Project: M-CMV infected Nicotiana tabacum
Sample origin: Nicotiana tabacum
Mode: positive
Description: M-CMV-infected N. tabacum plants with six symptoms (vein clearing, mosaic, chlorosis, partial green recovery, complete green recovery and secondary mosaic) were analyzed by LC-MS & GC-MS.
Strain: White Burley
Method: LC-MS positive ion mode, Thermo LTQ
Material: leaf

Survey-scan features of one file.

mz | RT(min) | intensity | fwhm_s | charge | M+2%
543.5 | 3.50 | 9.6e3 | 2 | 1 | -
538.2 | 3.51 | 3.8e4 | 2 | 1 | 21
292.3 | 3.51 | 1.5e4 | 4 | - | -
537.4 | 3.51 | 1.5e4 | 2 | - | -
346.2 | 3.51 | 1.4e4 | 2 | - | -
176.1 | 3.51 | 1.3e4 | 11 | - | -
666.3 | 3.52 | 1.7e4 | 3 | 1 | -
777.2 | 3.52 | 1.3e4 | 2 | - | -
580.6 | 3.52 | 1.3e4 | 4 | 1 | -
778.2 | 3.52 | 1.2e4 | 2 | - | -
668.9 | 3.52 | 1.1e4 | 2 | 1 | -
779.2 | 3.52 | 1.0e4 | 3 | 1 | -
665.5 | 3.52 | 8.9e3 | 3 | - | -
305.2 | 3.53 | 3.1e4 | 4 | - | -
388.3 | 3.53 | 2.9e4 | 3 | - | -
349.2 | 3.54 | 9.4e3 | 9 | - | -
510.4 | 3.54 | 8.5e3 | 5 | - | -
344.4 | 3.55 | 3.1e4 | 2 | 1 | -
453.5 | 3.55 | 1.4e4 | 2 | - | -
335.4 | 3.55 | 2.4e4 | 2 | - | -
821.3 | 3.55 | 1.8e4 | 2 | 1 | -
523.5 | 3.56 | 8.6e3 | 3 | - | -
291.5 | 3.56 | 8.5e3 | 6 | - | -
105.9 | 3.57 | 4.5e4 | 21 | - | -
839.3 | 3.57 | 4.4e4 | 2 | 1 | -
842.5 | 3.57 | 1.7e4 | 2 | - | -
162.1 | 3.57 | 1.4e4 | 2 | - | -
355.2 | 3.58 | 2.3e4 | 2 | - | -
329.5 | 3.58 | 1.6e4 | 7 | - | -
294.3 | 3.58 | 1.5e4 | 2 | - | -
494.5 | 3.58 | 1.4e4 | 3 | - | -
838.6 | 3.58 | 1.1e4 | 4 | - | -
406.1 | 3.58 | 2.5e4 | 2 | - | -
299.2 | 3.58 | 2.4e4 | 2 | - | -
221.1 | 3.58 | 1.5e4 | 4 | - | -
346.4 | 3.58 | 1.5e4 | 3 | - | -
582.2 | 3.58 | 1.3e4 | 2 | 1 | -
475.5 | 3.58 | 1.2e4 | 5 | - | -
817.0 | 3.58 | 1.2e4 | 2 | - | -
419.3 | 3.58 | 1.1e4 | 3 | - | -
253.2 | 3.58 | 1.1e4 | 3 | - | -
612.2 | 3.59 | 5.0e4 | 2 | 1 | 28
611.0 | 3.59 | 4.9e4 | 3 | - | -
380.0 | 3.59 | 3.5e4 | 3 | - | -
596.1 | 3.59 | 2.7e4 | 2 | - | -
518.3 | 3.59 | 2.5e4 | 4 | - | -
580.3 | 3.59 | 2.5e4 | 2 | - | -
711.9 | 3.59 | 2.3e4 | 3 | 1 | -
90.1 | 3.59 | 2.2e4 | 96 | - | -
418.3 | 3.59 | 2.1e4 | 5 | - | -
581.2 | 3.59 | 2.1e4 | 2 | - | -
293.3 | 3.59 | 1.8e4 | 2 | - | -
275.2 | 3.59 | 1.8e4 | 3 | - | -
431.5 | 3.59 | 1.6e4 | 3 | - | -
618.4 | 3.59 | 1.6e4 | 3 | - | -
343.2 | 3.59 | 1.5e4 | 6 | - | -
678.2 | 3.59 | 1.3e4 | 1 | - | -
439.2 | 3.59 | 1.2e4 | 2 | - | -
683.3 | 3.59 | 1.1e4 | 2 | - | -
463.0 | 3.59 | 1.1e4 | 9 | - | -
564.2 | 3.59 | 1.1e4 | 2 | - | -
651.0 | 3.59 | 9.8e3 | 3 | - | -
492.4 | 3.59 | 8.6e3 | 2 | - | -
717.4 | 3.59 | 8.4e3 | 5 | - | -
647.6 | 3.59 | 8.3e3 | 3 | - | -
414.3 | 3.60 | 4.2e4 | 2 | - | -
338.2 | 3.60 | 4.0e4 | 2 | 1 | -
595.2 | 3.60 | 4.0e4 | 2 | - | -
413.4 | 3.60 | 3.7e4 | 3 | - | -
417.3 | 3.60 | 3.6e4 | 2 | - | -
412.5 | 3.60 | 3.5e4 | 2 | - | -
226.2 | 3.60 | 3.1e4 | 2 | - | -
82.8 | 3.60 | 2.9e4 | 3 | - | -
359.5 | 3.60 | 2.7e4 | 2 | - | -
228.0 | 3.60 | 2.6e4 | 3 | - | -
597.2 | 3.60 | 2.5e4 | 2 | - | -
473.6 | 3.60 | 2.3e4 | 2 | - | -
400.1 | 3.60 | 2.3e4 | 2 | - | -
593.5 | 3.60 | 2.2e4 | 3 | - | -
616.1 | 3.60 | 2.1e4 | 2 | - | -
411.4 | 3.60 | 2.0e4 | 2 | - | -
347.3 | 3.60 | 2.0e4 | 4 | - | -
361.4 | 3.60 | 2.0e4 | 3 | - | -
820.5 | 3.60 | 2.0e4 | 3 | - | -
407.2 | 3.60 | 1.9e4 | 3 | 1 | -
779.5 | 3.60 | 1.7e4 | 2 | - | -
617.3 | 3.60 | 1.7e4 | 3 | - | -
458.2 | 3.60 | 1.5e4 | 2 | - | -
271.2 | 3.60 | 1.4e4 | 9 | - | -
512.2 | 3.60 | 1.4e4 | 4 | - | -
268.3 | 3.60 | 1.4e4 | 2 | - | -
350.3 | 3.60 | 1.3e4 | 3 | - | -
493.3 | 3.60 | 1.3e4 | 3 | - | -
311.7 | 3.60 | 1.3e4 | 2 | - | -
380.6 | 3.60 | 1.2e4 | 4 | - | -
352.2 | 3.60 | 1.2e4 | 7 | - | -
358.3 | 3.60 | 1.2e4 | 2 | - | -
423.4 | 3.60 | 1.2e4 | 2 | - | -
308.4 | 3.60 | 1.2e4 | 2 | - | -
485.4 | 3.60 | 9.8e3 | 5 | - | -
342.2 | 3.60 | 9.2e3 | 6 | - | -
277.2 | 3.60 | 9.1e3 | 7 | - | -
165.2 | 3.60 | 4.7e4 | 2 | - | -
331.3 | 3.60 | 4.4e4 | 3 | - | -
416.3 | 3.60 | 3.8e4 | 2 | - | -
235.1 | 3.60 | 3.7e4 | 3 | - | -
517.4 | 3.60 | 3.6e4 | 3 | - | -
340.3 | 3.60 | 3.1e4 | 2 | 1 | -
451.1 | 3.60 | 3.0e4 | 2 | 1 | -
330.5 | 3.60 | 2.6e4 | 4 | - | -
894.4 | 3.60 | 2.4e4 | 3 | 1 | -
229.1 | 3.60 | 2.2e4 | 2 | - | -
240.2 | 3.60 | 2.1e4 | 2 | - | -
289.1 | 3.60 | 2.0e4 | 3 | - | -
579.4 | 3.60 | 2.0e4 | 2 | - | -
191.2 | 3.60 | 1.8e4 | 2 | - | -
333.2 | 3.60 | 1.7e4 | 4 | - | -
430.7 | 3.60 | 1.7e4 | 3 | - | -
565.4 | 3.60 | 1.6e4 | 2 | - | -
329.2 | 3.60 | 1.5e4 | 4 | - | -
462.2 | 3.60 | 1.5e4 | 2 | - | -
516.4 | 3.60 | 1.5e4 | 3 | - | -
431.9 | 3.60 | 1.4e4 | 2 | - | -
467.0 | 3.60 | 1.4e4 | 3 | - | -
604.5 | 3.60 | 1.4e4 | 2 | - | -
276.2 | 3.60 | 1.4e4 | 2 | - | -
687.5 | 3.60 | 1.3e4 | 2 | - | -
373.4 | 3.60 | 1.3e4 | 3 | - | -
317.3 | 3.60 | 1.3e4 | 3 | - | -
363.2 | 3.60 | 1.3e4 | 3 | - | -
714.4 | 3.60 | 1.2e4 | 4 | - | -
652.3 | 3.60 | 1.1e4 | 3 | - | -
455.4 | 3.60 | 1.0e4 | 4 | - | -
369.5 | 3.60 | 9.9e3 | 2 | - | -
849.3 | 3.60 | 9.9e3 | 2 | - | -
865.7 | 3.60 | 9.9e3 | 2 | - | -
481.3 | 3.60 | 9.6e3 | 5 | - | -
353.4 | 3.60 | 9.4e3 | 4 | - | -
884.4 | 3.60 | 9.0e3 | 3 | 1 | -
154.1 | 3.60 | 8.9e3 | 7 | - | -
445.4 | 3.61 | 4.2e4 | 4 | - | -
594.2 | 3.61 | 3.2e4 | 3 | - | -
330.1 | 3.61 | 3.0e4 | 4 | - | -
444.4 | 3.61 | 2.5e4 | 3 | - | -
297.2 | 3.61 | 2.2e4 | 2 | - | -
468.5 | 3.61 | 2.0e4 | 2 | 1 | -
616.4 | 3.61 | 2.0e4 | 3 | - | -
381.2 | 3.61 | 1.8e4 | 3 | - | -
332.3 | 3.61 | 1.7e4 | 4 | - | -
430.4 | 3.61 | 1.6e4 | 3 | - | -
178.1 | 3.61 | 1.6e4 | 16 | - | -
325.2 | 3.61 | 1.3e4 | 2 | - | -
354.4 | 3.61 | 1.3e4 | 3 | - | -
855.5 | 3.61 | 1.3e4 | 3 | - | -
983.0 | 3.61 | 1.2e4 | 2 | - | -
714.8 | 3.61 | 1.1e4 | 3 | - | -
869.1 | 3.61 | 1.1e4 | 2 | - | -
362.0 | 3.61 | 1.0e4 | 2 | - | -
460.4 | 3.61 | 1.0e4 | 3 | - | -
474.3 | 3.61 | 8.7e3 | 5 | - | -
819.4 | 3.61 | 8.5e3 | 3 | - | -
376.4 | 3.62 | 2.6e4 | 3 | - | -
405.2 | 3.62 | 2.5e4 | 4 | - | -
336.3 | 3.62 | 1.3e4 | 2 | - | -
609.5 | 3.62 | 1.3e4 | 3 | - | -
615.4 | 3.62 | 1.2e4 | 3 | - | -
256.2 | 3.62 | 1.2e4 | 4 | - | -
387.3 | 3.62 | 1.2e4 | 2 | - | -
487.4 | 3.62 | 1.1e4 | 3 | - | -
685.3 | 3.62 | 1.0e4 | 6 | - | -
572.8 | 3.62 | 1.0e4 | 2 | - | -
400.5 | 3.62 | 9.5e3 | 3 | - | -
457.7 | 3.62 | 8.6e3 | 2 | - | -
174.2 | 3.62 | 2.3e4 | 4 | - | -
140.1 | 3.62 | 1.9e4 | 4 | - | -
578.8 | 3.62 | 1.6e4 | 5 | - | -
482.2 | 3.62 | 8.9e3 | 7 | - | -
409.6 | 3.62 | 8.2e3 | 2 | - | -
863.6 | 3.63 | 3.1e4 | 2 | - | -
298.1 | 3.63 | 1.7e4 | 4 | - | -
335.1 | 3.63 | 1.4e4 | 4 | - | -
592.8 | 3.63 | 1.1e4 | 2 | - | -
357.4 | 3.64 | 3.3e4 | 2 | - | -
722.6 | 3.64 | 1.4e4 | 2 | - | -
225.2 | 3.64 | 2.9e4 | 3 | - | -
242.1 | 3.64 | 1.2e4 | 3 | - | -
711.5 | 3.64 | 1.0e4 | 1 | - | -
415.1 | 3.65 | 3.1e4 | 3 | - | -
420.3 | 3.65 | 2.1e4 | 2 | - | -
86.2 | 3.65 | 1.4e4 | 2 | - | -
124.0 | 3.66 | 3.9e4 | 33 | - | -
129.1 | 3.66 | 2.1e4 | 59 | - | -
104.0 | 3.66 | 1.8e4 | 49 | - | -
148.1 | 3.66 | 1.4e4 | 57 | - | -
84.0 | 3.66 | 4.6e4 | 19 | - | -
116.0 | 3.66 | 3.2e4 | 60 | - | -
88.1 | 3.66 | 2.9e4 | 61 | - | -
299.3 | 3.66 | 2.6e4 | 2 | - | -
327.3 | 3.66 | 2.4e4 | 2 | - | -
306.3 | 3.66 | 2.0e4 | 2 | - | -
